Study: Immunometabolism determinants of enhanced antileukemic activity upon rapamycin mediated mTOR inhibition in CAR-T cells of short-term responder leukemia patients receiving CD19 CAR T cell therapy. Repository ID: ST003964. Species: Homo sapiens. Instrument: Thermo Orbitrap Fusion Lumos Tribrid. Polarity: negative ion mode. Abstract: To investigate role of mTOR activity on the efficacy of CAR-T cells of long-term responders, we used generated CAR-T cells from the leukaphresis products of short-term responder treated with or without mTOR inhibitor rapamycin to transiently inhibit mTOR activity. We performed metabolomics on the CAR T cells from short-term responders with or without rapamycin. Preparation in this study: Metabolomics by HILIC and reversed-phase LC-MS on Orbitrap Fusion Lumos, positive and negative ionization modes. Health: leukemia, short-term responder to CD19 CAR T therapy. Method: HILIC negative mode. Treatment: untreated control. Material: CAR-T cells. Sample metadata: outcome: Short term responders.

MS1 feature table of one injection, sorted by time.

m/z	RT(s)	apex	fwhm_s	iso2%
249.186	70	4.5e5	4	-
335.223	70	4.3e5	2	-
249.150	70	4.0e5	3	-
199.134	70	3.6e5	4	-
193.160	70	3.5e5	3	-
114.949	70	2.9e5	10	-
416.302	70	2.8e5	3	-
327.291	70	2.7e5	3	-
369.301	70	2.3e5	5	-
449.174	70	2.3e5	2	-
112.988	70	2.3e5	10	-
327.164	70	1.9e5	5	-
449.312	70	1.8e5	4	-
228.160	70	1.6e5	7	-
457.226	70	1.6e5	7	-
385.260	70	1.4e5	5	-
279.161	70	1.4e5	4	-
381.264	70	1.4e5	2	-
143.108	70	8.9e4	6	-
329.161	70	8.0e4	5	-
120.038	70	7.9e4	17	-
448.175	71	3.9e5	2	-
341.270	71	3.1e5	6	-
327.254	71	2.8e5	3	-
241.145	71	2.5e5	9	-
211.134	71	2.5e5	4	-
355.286	71	2.4e5	3	-
291.160	71	2.3e5	3	-
310.203	71	2.1e5	9	-
227.129	71	1.8e5	5	-
247.170	71	1.8e5	3	-
281.176	71	1.7e5	4	-
155.071	71	1.7e5	13	-
287.223	71	1.7e5	4	-
329.234	71	1.6e5	3	-
265.181	71	1.5e5	3	-
327.218	71	1.5e5	4	-
325.202	71	1.3e5	2	-
341.233	71	1.3e5	3	-
292.192	71	1.3e5	6	-
251.165	71	1.3e5	3	-
87.045	71	1.2e5	4	-
245.103	71	1.1e5	12	-
369.265	71	1.0e5	3	-
313.239	72	5.1e5	4	-
352.213	72	5.0e5	4	-
135.045	72	4.3e5	3	-
285.207	72	4.2e5	4	-
241.039	72	3.8e5	2	-
243.196	72	3.8e5	3	-
253.145	72	3.6e5	4	-
209.155	72	3.6e5	4	-
447.134	72	3.1e5	4	-
269.131	72	3.1e5	2	-
149.061	72	3.0e5	5	-
235.121	72	2.9e5	5	-
315.254	72	2.8e5	4	-
229.181	72	2.7e5	3	-
243.160	72	2.6e5	4	-
419.257	72	2.6e5	2	-
431.051	72	2.6e5	2	-
193.087	72	2.5e5	3	-
257.139	72	2.3e5	8	-
185.118	72	2.2e5	9	-
98.025	72	2.1e5	101	-
275.166	72	2.1e5	6	-
215.165	72	2.0e5	3	-
405.286	72	1.9e5	2	-
321.220	72	1.9e5	2	-
227.092	72	1.7e5	6	-
201.113	72	1.7e5	7	-
229.144	72	1.6e5	11	-
325.166	72	1.6e5	7	-
489.343	72	1.6e5	3	-
295.155	72	1.6e5	7	-
391.226	72	1.5e5	3	-
273.134	72	1.5e5	5	-
99.045	72	1.4e5	7	-
269.139	72	1.4e5	9	-
421.273	72	1.4e5	3	-
173.118	72	1.3e5	7	-
192.116	72	1.3e5	2	-
243.124	72	1.3e5	5	-
215.129	72	1.3e5	8	-
231.175	72	1.2e5	2	-
474.344	72	1.2e5	2	-
198.114	72	1.0e5	4	-
297.171	72	1.0e5	3	-
283.155	72	9.5e4	2	-
173.082	72	9.5e4	14	-
259.119	72	8.4e4	5	-
339.145	72	8.2e4	3	-
187.134	72	8.1e4	3	-
343.213	72	6.7e4	2	-
778.574	72	4.2e5	3	28
772.529	72	3.8e5	3	-
773.533	72	3.1e5	3	-
463.328	72	3.1e5	3	-
700.529	72	3.0e5	3	-
489.213	72	2.8e5	4	-
764.523	72	2.8e5	3	-
790.539	72	2.7e5	3	-
291.989	72	2.6e5	3	-
736.529	72	2.0e5	3	-
159.066	72	2.0e5	18	-
462.136	72	1.5e5	3	-
234.976	72	1.5e5	11	-
532.422	72	1.4e5	3	-
726.543	72	1.4e5	3	-
728.560	72	1.3e5	4	-
167.020	72	1.1e5	13	-
160.908	72	9.8e4	25	-
229.108	72	8.9e4	6	-
270.208	72	7.5e4	3	-
761.533	72	7.3e4	2	-
237.017	72	6.0e4	3	-
742.540	73	4.7e5	3	-
195.045	73	3.3e5	7	-
790.562	73	3.1e5	2	-
716.524	73	2.6e5	4	-
762.543	73	1.4e5	2	-
217.003	73	1.3e5	9	-
267.090	73	1.0e5	5	-
740.523	73	9.5e4	2	-
472.971	73	8.4e4	2	-
101.934	73	5.0e5	3	-
120.057	73	6.8e4	16	-
301.974	73	6.1e4	8	-
243.968	73	5.2e4	7	-
116.921	74	2.4e5	4	-
348.974	74	1.8e5	5	-
242.960	74	5.3e4	5	-
136.863	74	6.6e4	21	-
239.970	74	4.4e4	5	-
142.944	75	2.1e5	9	-
125.900	75	9.7e4	9	-
215.015	75	5.5e4	22	-
154.099	76	3.4e5	9	-
273.978	76	1.4e5	6	-
223.798	76	8.5e4	19	-
359.925	76	4.7e4	4	-
90.028	76	4.1e4	10	-
123.902	76	2.9e5	10	-
271.963	76	1.8e5	8	-
147.947	76	1.2e5	13	-
474.964	76	9.8e4	29	-
272.969	76	6.6e4	5	-
130.931	76	4.5e4	8	-
136.892	77	2.7e5	6	-
135.895	77	8.0e4	8	-
117.919	77	7.9e4	9	-
194.130	77	4.9e4	9	-
103.957	77	4.9e4	19	-
123.056	77	4.3e4	17	-
127.897	77	4.1e4	6	-
265.947	77	1.4e5	21	-
369.997	77	9.1e4	10	-
432.954	77	8.8e4	13	-
789.613	77	7.5e4	3	-
287.970	77	6.3e4	4	-
264.951	77	4.5e4	9	-
257.984	77	4.4e4	5	-
98.939	78	2.7e5	10	-
259.999	78	2.4e5	9	-
113.926	78	1.3e5	10	-
288.009	78	1.3e5	12	-
687.545	78	8.4e4	5	-
124.122	78	6.7e4	27	-
149.945	78	6.3e4	14	-
759.568	78	4.4e4	2	-
131.944	78	5.0e5	10	-
116.921	78	2.8e5	6	-
128.950	78	2.1e5	10	-
102.932	78	1.7e5	9	-
114.921	78	6.5e4	9	-
116.933	78	5.1e4	13	-
733.551	78	4.2e4	3	-
341.966	79	4.9e5	4	-
290.969	79	4.4e5	9	-
94.981	79	4.0e5	4	-
263.940	79	3.9e5	20	-
142.020	79	1.1e5	21	-
323.961	79	8.7e4	17	-
485.000	79	6.1e4	6	-
197.093	79	5.6e4	18	-
116.934	79	5.3e4	3	-
263.950	80	3.8e5	21	-
108.996	80	7.9e4	10	-
212.911	80	5.7e4	3	-
194.989	80	5.7e4	17	-
169.017	80	1.7e5	10	-
102.938	80	4.2e4	8	-
154.947	81	8.1e4	16	-
248.080	81	1.7e5	7	-
417.211	81	9.1e4	6	-
407.188	81	7.2e4	6	-
221.800	81	5.2e4	19	-
225.796	81	4.6e4	11	-
121.030	82	4.2e5	9	-
172.958	82	2.8e5	16	-
196.994	82	1.9e5	18	-
232.925	82	1.6e5	16	-
99.020	82	1.3e5	9	-
242.995	82	1.0e5	7	-
256.961	82	9.6e4	15	-
788.523	82	7.6e4	8	-
305.987	82	5.1e4	18	-
242.498	82	4.8e4	6	-
396.278	82	4.3e4	9	-
393.172	83	7.2e4	6	-
221.031	83	6.5e4	18	-
255.247	83	4.6e4	5	-
249.150	83	4.5e4	5	-
287.979	83	2.8e5	13	-
136.991	83	1.3e5	19	-
183.012	83	9.8e4	6	-
121.014	83	6.2e4	19	-
232.979	83	4.6e4	14	-
199.007	84	3.7e5	8	-
110.976	84	2.9e5	9	-
114.936	84	1.2e5	10	-
114.990	84	9.9e4	22	-
367.358	84	9.1e4	18	-
613.542	84	8.3e4	7	-
255.070	84	7.2e4	5	-
762.509	84	5.8e4	8	-
786.508	84	5.7e4	4	-
765.527	84	5.1e4	6	-
186.114	84	4.7e4	6	-
236.096	84	3.1e5	5	-
242.013	84	1.6e5	4	-
199.170	84	1.3e5	14	-
76.970	84	1.3e5	20	-
112.981	84	1.1e5	6	-
118.918	84	6.3e4	17	-
641.573	84	6.2e4	15	-
156.001	85	1.2e5	20	-
283.138	85	9.2e4	4	-
337.184	85	7.3e4	7	-
266.151	85	5.4e4	13	-
283.228	85	2.0e5	7	-
323.169	85	1.1e5	7	-
227.038	85	1.1e5	6	-
255.087	85	1.1e5	5	-
309.153	85	9.2e4	8	-
214.988	85	7.1e4	13	-
244.976	85	6.9e4	9	-
255.249	85	6.3e4	5	-
353.179	85	5.9e4	5	-
240.970	85	4.8e4	15	-
126.056	85	4.5e4	16	-
144.067	85	4.3e4	16	-
185.028	85	4.1e4	4	-
339.164	86	8.1e4	9	-
180.034	87	1.3e5	10	-
282.252	87	7.6e4	18	-
185.155	87	5.9e4	13	-
467.314	87	4.8e4	8	-
166.015	87	4.7e4	7	-
234.158	87	4.5e4	23	-
395.390	87	4.3e4	6	-
339.254	87	4.1e4	4	-
255.197	87	4.1e5	6	-
491.359	87	3.1e5	7	-
325.148	87	1.0e5	11	-
653.302	87	5.4e4	7	-
242.007	87	5.3e4	11	-
291.970	87	4.6e4	3	-
276.070	88	3.3e5	7	-
146.966	88	1.6e5	4	-
160.937	88	1.5e5	6	-
182.985	88	1.1e5	4	-
143.991	88	9.7e4	6	-
267.196	88	4.5e4	5	-
161.914	88	7.7e4	6	-
224.166	88	4.3e4	3	-
171.012	89	1.2e5	5	-
411.239	89	9.0e4	10	-
256.200	89	5.4e4	10	-
130.957	89	5.4e4	16	-
136.967	89	4.8e4	6	-
119.947	89	4.6e4	5	-
241.181	89	2.8e5	6	-
257.176	89	2.2e5	4	-
239.067	89	7.8e4	29	-
311.133	89	7.4e4	10	-
313.275	89	6.7e4	14	-
227.165	90	3.0e5	9	-
226.145	90	1.3e5	10	-
405.268	90	1.0e5	13	-
204.973	90	6.3e4	12	-
124.991	90	4.8e4	5	-
208.984	90	4.6e4	94	-
237.113	90	4.5e4	2	-
264.951	90	4.5e4	5	-
254.961	90	4.2e4	13	-
122.976	91	1.1e5	9	-
129.031	91	8.7e4	20	-
173.004	91	8.2e4	18	-
116.972	91	7.3e4	17	-
275.166	91	6.9e4	13	-
463.328	91	6.0e4	10	-
287.959	91	5.1e4	3	-
278.176	91	4.4e4	23	-
452.411	91	1.2e5	8	-
403.289	91	5.7e4	14	-
285.244	92	2.4e5	6	-
249.150	92	1.7e5	6	-
180.042	92	6.3e4	21	-
246.984	92	5.7e4	21	-
115.921	92	4.7e5	10	-
287.979	92	3.5e5	9	-
365.267	92	2.6e5	16	-
213.023	92	2.4e5	8	-
298.247	92	1.4e5	14	-
112.015	92	1.2e5	19	-
112.999	92	7.8e4	16	-
120.017	92	7.8e4	20	-
333.111	92	7.4e4	9	-
173.046	92	7.1e4	23	-
317.161	92	6.8e4	12	-
321.174	92	6.7e4	7	-
421.299	92	6.6e4	12	-
143.035	92	6.6e4	20	-
237.091	92	6.2e4	21	-
287.223	92	6.1e4	9	-
128.035	92	5.9e4	28	-
255.247	92	5.8e4	5	-
96.960	92	5.4e4	15	-
363.254	92	4.9e4	11	-
337.236	93	2.0e5	16	-
228.981	93	1.9e5	65	-
180.957	93	1.4e5	16	-
203.973	93	1.2e5	90	-
112.981	93	1.1e5	13	-
337.311	93	8.7e4	16	-
295.228	93	7.9e4	14	-
182.955	93	7.7e4	13	-
143.108	93	7.6e4	14	-
88.004	93	7.3e4	23	-
139.015	93	6.9e4	20	-
240.132	93	4.5e4	3	-
194.906	93	4.1e4	8	-
241.996	93	3.8e5	5	-
114.936	93	2.2e5	4	-
242.995	93	1.6e5	5	-
88.988	93	6.2e4	20	-
149.945	93	5.5e4	4	-
278.987	93	5.1e4	357	-
244.013	93	4.5e4	4	-
118.927	94	4.2e5	7	-
265.148	94	3.3e5	19	-
311.296	94	3.1e5	16	-
248.973	94	2.5e5	64	-
127.040	94	1.7e5	4	-
113.994	94	1.6e5	95	-
166.994	94	1.2e5	198	-
297.280	94	1.0e5	16	-
71.999	94	9.6e4	62	-
207.139	94	8.4e4	20	-
225.150	94	7.1e4	13	-
112.004	94	6.9e4	18	-
126.905	94	6.5e4	18	-
366.271	94	6.3e4	15	-
253.217	94	6.2e4	18	-
168.030	94	5.8e4	15	-
80.917	94	5.6e4	4	-
239.092	94	4.8e4	19	-
186.114	94	4.7e4	7	-
150.002	94	4.4e4	36	-
239.165	94	4.2e4	9	-
213.150	95	5.0e5	8	-
269.249	95	4.6e5	16	-
379.252	95	4.0e5	13	-
281.249	95	3.6e5	17	-
351.221	95	2.5e5	7	-
241.217	95	2.1e5	16	-
132.992	95	1.7e5	22	-
311.223	95	1.7e5	11	-
764.524	95	1.4e5	8	-
328.168	95	1.3e5	10	-
269.176	95	1.2e5	8	-
211.134	95	1.1e5	10	-
157.123	95	1.1e5	13	-
213.186	95	1.0e5	9	-
786.509	95	9.8e4	8	-
223.134	95	8.8e4	19	-
171.139	95	8.7e4	13	-
129.092	95	7.8e4	4	-
297.116	95	7.6e4	9	-
339.327	95	7.5e4	17	-
83.050	95	7.1e4	4	-
72.000	95	6.8e4	30	-
355.285	95	6.8e4	6	-
381.374	95	6.4e4	17	-
327.218	95	6.1e4	6	-
279.233	95	5.9e4	17	-
309.206	95	5.6e4	3	-
325.311	95	5.5e4	16	-
325.238	95	5.5e4	10	-
